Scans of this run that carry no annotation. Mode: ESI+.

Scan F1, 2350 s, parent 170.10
strong (>30%): 170.0968 89.0717 72.0453
medium (5-30%): 154.8270 143.0789

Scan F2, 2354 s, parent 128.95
strong (>30%): 128.9539 62.9827
medium (5-30%): 123.0685 83.0860 55.0553

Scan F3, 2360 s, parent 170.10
strong (>30%): 170.0968 89.0716
medium (5-30%): 133.0540 83.0864 72.0453

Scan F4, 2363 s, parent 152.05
strong (>30%): 152.0475 58.0661
medium (5-30%): 59.0740
weak (<5%): 119.8612

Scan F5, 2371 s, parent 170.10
strong (>30%): 170.0966 89.0718 72.0453
weak (<5%): 50.9949 50.9925

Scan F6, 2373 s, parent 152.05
strong (>30%): 152.0477 59.0740 58.0662
weak (<5%): 119.1240 88.0271 67.0130

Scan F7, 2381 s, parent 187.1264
strong (>30%): 187.1266 88.0223
medium (5-30%): 83.0864
weak (<5%): 114.0053

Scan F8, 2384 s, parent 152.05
strong (>30%): 152.0476 59.0739
medium (5-30%): 58.0661

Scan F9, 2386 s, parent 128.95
strong (>30%): 128.9540 62.9827
medium (5-30%): 83.0863 55.0554

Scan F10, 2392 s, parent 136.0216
strong (>30%): 136.0221
medium (5-30%): 80.8777
weak (<5%): 50.9044

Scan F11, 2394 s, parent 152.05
strong (>30%): 152.0476 59.0740 58.0662
weak (<5%): 139.8221

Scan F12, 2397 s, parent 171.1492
strong (>30%): 171.1496 89.0717 72.0454
medium (5-30%): 83.0867

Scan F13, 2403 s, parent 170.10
strong (>30%): 170.0968 89.0717 72.0454
medium (5-30%): 114.9622
weak (<5%): 61.0793

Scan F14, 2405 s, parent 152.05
strong (>30%): 152.0474 59.0740
medium (5-30%): 58.0661
weak (<5%): 98.0882 75.9246

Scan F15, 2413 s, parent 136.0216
strong (>30%): 136.0220
medium (5-30%): 109.0109 93.0708

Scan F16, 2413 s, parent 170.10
strong (>30%): 170.0968 89.0717 72.0453
medium (5-30%): 83.0864

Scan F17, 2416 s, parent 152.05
strong (>30%): 152.0477 59.0740
medium (5-30%): 121.0287 58.0663
weak (<5%): 112.9561 105.1320 89.0021 62.0741

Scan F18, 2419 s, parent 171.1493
strong (>30%): 171.1497 89.0718 72.0455
weak (<5%): 69.9871 55.0553

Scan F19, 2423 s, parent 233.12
strong (>30%): 205.1229 149.0601
medium (5-30%): 233.1181 150.0638 144.9937 69.0345
weak (<5%): 70.8799 55.9467

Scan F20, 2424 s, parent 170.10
strong (>30%): 170.0970 89.0718 72.0454
medium (5-30%): 147.0079
weak (<5%): 68.0887

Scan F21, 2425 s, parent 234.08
strong (>30%): 234.0772 205.1228 149.0602 144.9932
medium (5-30%): 209.9352 206.1258 189.1726 150.0636 132.8804 128.9540 112.0741 69.0343
weak (<5%): 54.0202 53.9195 52.9811

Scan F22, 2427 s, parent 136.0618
strong (>30%): 136.0623
weak (<5%): 91.0549 81.0711 67.0554 67.0360

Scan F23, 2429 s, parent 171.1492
strong (>30%): 171.1496 89.0718 72.0454
medium (5-30%): 83.0865
weak (<5%): 121.8390

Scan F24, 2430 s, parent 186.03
strong (>30%): 181.0293 163.0187 88.0223
medium (5-30%): 83.0866
weak (<5%): 50.9242

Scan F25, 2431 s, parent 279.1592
strong (>30%): 149.0236
medium (5-30%): 250.0440 147.0920 57.0709

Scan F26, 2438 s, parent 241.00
strong (>30%): 241.0040
medium (5-30%): 232.0036 223.9777 213.9929
weak (<5%): 60.0454

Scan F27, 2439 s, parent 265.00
strong (>30%): 241.9879
medium (5-30%): 256.0037 223.9769
weak (<5%): 248.0282 193.1039

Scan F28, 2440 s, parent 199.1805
strong (>30%): 111.1175 74.0974 69.0709
medium (5-30%): 199.1814 100.0764
weak (<5%): 83.0866 77.0466 72.0455

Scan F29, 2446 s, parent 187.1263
strong (>30%): 187.1267 88.0224
medium (5-30%): 83.0865
weak (<5%): 101.1115 50.9783

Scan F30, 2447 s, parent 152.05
strong (>30%): 152.0478 59.0740 58.0661
weak (<5%): 97.0264 95.0865

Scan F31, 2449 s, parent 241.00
strong (>30%): 232.0042 213.9933
medium (5-30%): 223.9775 199.1615 186.1372 60.0454

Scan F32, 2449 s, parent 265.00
strong (>30%): 241.9878 223.9776
medium (5-30%): 256.0044
weak (<5%): 196.9658

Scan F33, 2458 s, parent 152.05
strong (>30%): 152.0477 59.0741
medium (5-30%): 58.0662
weak (<5%): 146.8923 132.8471 88.9366 57.0152

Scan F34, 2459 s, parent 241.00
strong (>30%): 232.0039 223.9773 213.9928
medium (5-30%): 151.9549 76.0239 64.9559 60.0453 52.0511

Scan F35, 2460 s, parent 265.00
strong (>30%): 241.9881 223.9776
medium (5-30%): 256.0037

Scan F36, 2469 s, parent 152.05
strong (>30%): 152.0477 59.0741
medium (5-30%): 58.0662
weak (<5%): 125.0137

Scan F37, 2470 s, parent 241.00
strong (>30%): 241.0039
medium (5-30%): 232.0045 223.9776 213.9927
weak (<5%): 165.0696 131.9464 121.9850 60.0456

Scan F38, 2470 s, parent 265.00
strong (>30%): 265.0039 241.9879 223.9772
medium (5-30%): 256.0038

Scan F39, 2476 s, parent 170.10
strong (>30%): 170.0970 89.0717 72.0454
medium (5-30%): 118.0352 83.0864

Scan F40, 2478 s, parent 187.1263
strong (>30%): 187.1268 88.0224
medium (5-30%): 83.0864
weak (<5%): 183.8138 105.0490

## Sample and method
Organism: Flavobacterium_sp
Acquired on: Q Exactive
Preparation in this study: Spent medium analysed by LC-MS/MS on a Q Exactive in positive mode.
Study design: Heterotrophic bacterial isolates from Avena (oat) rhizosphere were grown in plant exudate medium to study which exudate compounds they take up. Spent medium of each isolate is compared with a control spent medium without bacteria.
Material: spent medium
Strain: URHB0058
Treatment: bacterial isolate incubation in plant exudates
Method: Q Exactive, positive mode, LC-MS/MS
Project: Avena isolates exudates uptake
Repository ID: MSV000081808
